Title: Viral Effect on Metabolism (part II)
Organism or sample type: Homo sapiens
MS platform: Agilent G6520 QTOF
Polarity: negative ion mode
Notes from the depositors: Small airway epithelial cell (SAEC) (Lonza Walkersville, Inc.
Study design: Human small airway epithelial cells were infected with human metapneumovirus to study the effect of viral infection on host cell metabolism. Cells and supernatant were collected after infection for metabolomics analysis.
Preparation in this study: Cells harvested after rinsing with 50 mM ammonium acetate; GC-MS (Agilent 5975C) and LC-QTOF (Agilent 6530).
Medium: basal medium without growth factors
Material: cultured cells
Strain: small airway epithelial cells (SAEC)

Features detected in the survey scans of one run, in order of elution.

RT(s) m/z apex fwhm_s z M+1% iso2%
1006 118.952 2.1e3 16 - - -
1006 216.927 1.4e3 17 - - -
1006 295.002 1.2e3 9 - - -
1007 134.927 1.2e3 19 - - -
1007 230.992 9.8e2 23 - - -
1008 234.909 1.4e3 9 - - -
1008 531.271 1.3e3 25 - - -
1009 671.080 2.3e3 12 - - -
1009 650.101 1.5e3 12 - - -
1010 651.098 1.5e3 10 - - -
1010 305.569 1.3e3 12 - - -
1010 198.954 1.0e3 13 - - -
1010 505.255 1.0e3 7 - - -
1010 336.895 1.0e3 42 - - -
1011 317.058 3.2e3 12 1 19 -
1011 655.108 2.1e3 11 1 19 -
1011 339.038 1.2e3 12 - - -
1011 328.055 1.0e3 12 - - -
1012 318.261 1.1e3 55 - - -
1013 192.903 1.1e3 59 - - -
1015 365.234 1.1e3 20 - - -
1015 235.181 1.1e3 95 - - -
1015 192.069 1.0e3 82 - - -
1021 391.249 1.1e3 59 - - -
1022 328.057 9.8e2 55 - - -
1023 188.939 2.5e3 124 - - -
1023 475.300 1.0e3 21 - - -
1025 365.231 1.2e3 9 - - -
1027 475.294 1.1e3 17 - - -
1028 384.032 1.9e3 12 - - -
1028 253.019 1.6e3 47 - - -
1029 423.275 1.2e3 30 - - -
1029 132.996 1.1e3 9 - - -
1030 400.005 1.3e3 10 - - -
1030 198.956 9.8e2 25 - - -
1031 174.955 2.3e3 8 - - -
1031 599.377 1.7e3 325 - - -
1031 116.928 1.1e3 9 - - -
1032 489.274 1.5e3 27 - - -
1033 194.938 2.0e3 10 - - -
1034 285.042 2.1e3 37 - - -
1034 134.971 1.0e3 27 - - -
1034 281.248 1.0e3 53 - - -
1035 261.069 1.7e3 15 - - -
1035 432.270 9.9e2 10 - - -
1036 261.072 1.2e3 13 - - -
1036 132.999 1.0e3 29 - - -
1037 229.046 1.4e3 10 - - -
1037 275.100 1.3e3 15 - - -
1037 269.042 1.1e3 13 - - -
1038 176.929 1.0e3 21 - - -
1039 419.274 1.1e3 13 - - -
1040 186.996 1.4e3 7 - - -
1041 209.068 1.2e3 105 - - -
1041 591.335 1.2e3 137 - - -
1042 285.083 3.1e3 6 - - -
1043 303.083 1.9e3 11 - - -
1043 391.249 1.2e3 11 1 40 -
1043 114.926 1.1e3 73 - - -
1045 220.887 2.9e3 107 - - -
1045 227.201 1.4e3 103 - - -
1046 347.041 1.2e3 14 - - -
1047 347.211 1.0e3 121 - - -
1048 256.236 2.8e3 185 - - -
1048 450.313 1.6e3 57 - - -
1048 609.352 1.4e3 79 - - -
1048 984.005 1.0e3 8 - - -
1048 289.073 9.7e2 11 - - -
1049 285.043 1.7e3 9 - - -
1050 286.068 2.0e3 9 - - -
1050 463.288 1.4e3 7 - - -
1050 326.060 1.4e3 13 - - -
1050 305.075 1.0e3 9 - - -
1051 285.098 2.6e3 169 - - -
1051 263.037 1.2e3 50 - - -
1051 304.168 1.0e3 60 - - -
1053 134.970 1.0e3 24 - - -
1054 365.233 1.5e3 29 - - -
1055 134.973 1.1e3 7 - - -
1055 237.088 1.0e3 16 - - -
1056 196.996 1.0e3 15 - - -
1057 247.055 2.8e3 45 - - -
1057 186.997 1.7e3 22 - - -
1057 318.260 1.4e3 63 - - -
1057 365.237 1.1e3 5 - - -
1057 337.234 9.9e2 73 - - -
1058 375.179 1.0e3 22 - - -
1059 487.283 1.3e3 19 - - -
1059 255.025 1.0e3 29 - - -
1060 449.290 2.9e3 269 - - -
1060 343.071 1.4e3 14 - - -
1061 489.278 1.6e3 22 - - -
1061 448.277 1.2e3 8 - - -
1061 391.252 1.1e3 26 - - -
1062 336.900 1.1e3 10 - - -
1064 583.345 1.1e3 75 - - -
1064 199.169 1.1e3 20 - - -
1065 193.051 1.7e3 10 - - -
1066 328.060 1.0e3 7 - - -
1067 116.069 1.6e3 21 - - -
1067 297.001 1.2e3 9 - - -
1067 241.217 1.0e3 46 - - -
1068 234.991 1.6e3 13 - - -
1068 212.998 1.4e3 14 - - -
1068 275.103 1.0e3 31 - - -
1069 111.008 3.2e3 11 - - -
1069 134.036 1.9e3 12 - - -
1069 417.093 1.2e3 10 - - -
1069 444.068 1.1e3 6 - - -
1069 431.114 1.0e3 6 - - -
1070 196.036 2.6e3 10 - - -
1070 219.017 2.6e3 11 - - -
1070 301.013 2.2e3 14 - - -
1070 204.034 1.8e3 10 - - -
1070 294.994 1.6e3 16 - - -
1070 192.065 1.3e3 16 - - -
1070 228.976 9.9e2 11 - - -
1071 248.026 2.2e3 10 - - -
1071 132.997 1.2e3 41 - - -
1072 234.994 2.0e3 9 - - -
1072 179.029 1.8e3 11 - - -
1072 463.285 1.3e3 37 - - -
1072 129.019 1.2e3 13 - - -
1073 90.019 1.1e3 12 - - -
1074 435.285 2.4e3 189 - - -
1076 742.066 2.9e3 11 - - -
1076 620.016 9.9e2 11 - - -
1077 447.273 2.9e3 330 - - -
1077 450.312 1.5e3 47 - - -
1078 176.929 1.1e3 33 - - -
1078 477.330 1.0e3 22 - - -
1079 272.000 2.5e3 11 - - -
1079 622.990 1.3e3 11 1 26 -
1079 475.302 1.0e3 28 - - -
1080 402.993 2.9e3 11 1 16 -
1080 638.962 1.8e3 11 1 25 -
1081 616.981 3.5e3 11 1 22 16
1081 579.243 1.0e3 8 - - -
1082 186.997 1.1e3 7 - - -
1083 487.278 1.3e3 94 - - -
1084 780.028 1.2e3 56 - - -
1085 365.231 1.5e3 38 - - -
1085 624.407 1.1e3 62 - - -
1086 196.994 1.0e3 67 - - -
1086 304.171 9.7e2 20 - - -
1087 448.269 1.2e3 33 - - -
1089 184.986 3.4e3 11 - - -
1089 206.965 1.3e3 14 - - -
1090 461.283 1.2e3 12 - - -
1092 489.274 1.7e3 22 - - -
1093 129.019 3.5e3 11 - - -
1093 391.253 1.1e3 7 - - -
1093 304.168 1.0e3 10 - - -
1094 474.286 1.4e3 16 - - -
1094 477.331 1.3e3 45 - - -
1095 249.020 2.4e3 46 - - -
1095 175.163 1.2e3 172 - - -
1096 461.290 1.2e3 13 - - -
1100 156.948 1.9e3 55 - - -
1100 186.993 1.4e3 20 - - -
1100 255.025 1.1e3 13 - - -
1101 463.294 1.6e3 7 - - -
1101 168.988 1.4e3 10 - - -
1101 253.072 1.0e3 20 - - -
1102 263.037 1.1e3 7 - - -
1102 609.349 9.8e2 5 - - -
1103 423.991 1.3e3 10 - - -
1103 114.926 1.2e3 33 - - -
1104 404.229 9.7e2 26 1 39 -
1105 419.270 1.1e3 19 - - -
1105 475.301 1.0e3 6 - - -
1106 461.289 1.4e3 5 - - -
1106 409.274 1.0e3 9 - - -
1107 476.335 2.5e3 239 - - -
1109 463.286 1.4e3 9 - - -
1110 247.053 2.7e3 73 - - -
1110 582.370 2.0e3 322 - - -
1110 583.348 9.8e2 11 - - -
1111 253.020 2.4e3 150 - - -
1111 489.274 1.5e3 23 - - -
1112 609.348 1.2e3 5 - - -
1113 435.286 2.3e3 111 - - -
1114 186.991 1.1e3 12 - - -
1115 285.045 2.1e3 69 - - -
1115 263.037 1.2e3 17 - - -
1115 132.996 1.2e3 30 - - -
1116 347.211 1.2e3 97 - - -
1117 249.021 2.4e3 27 - - -
1117 424.975 2.1e3 10 - - -
1118 384.000 1.0e3 10 - - -
1119 440.950 1.4e3 11 - - -
1122 624.406 1.0e3 96 - - -
1123 440.038 2.9e3 11 - - -
1123 123.034 1.4e3 102 - - -
1124 346.054 3.2e3 13 - - -
1124 478.994 1.2e3 13 - - -
1124 158.925 1.2e3 12 - - -
1125 485.961 2.8e3 13 - - -
1125 525.973 1.3e3 11 1 24 -
1125 853.049 1.3e3 9 1 39 -
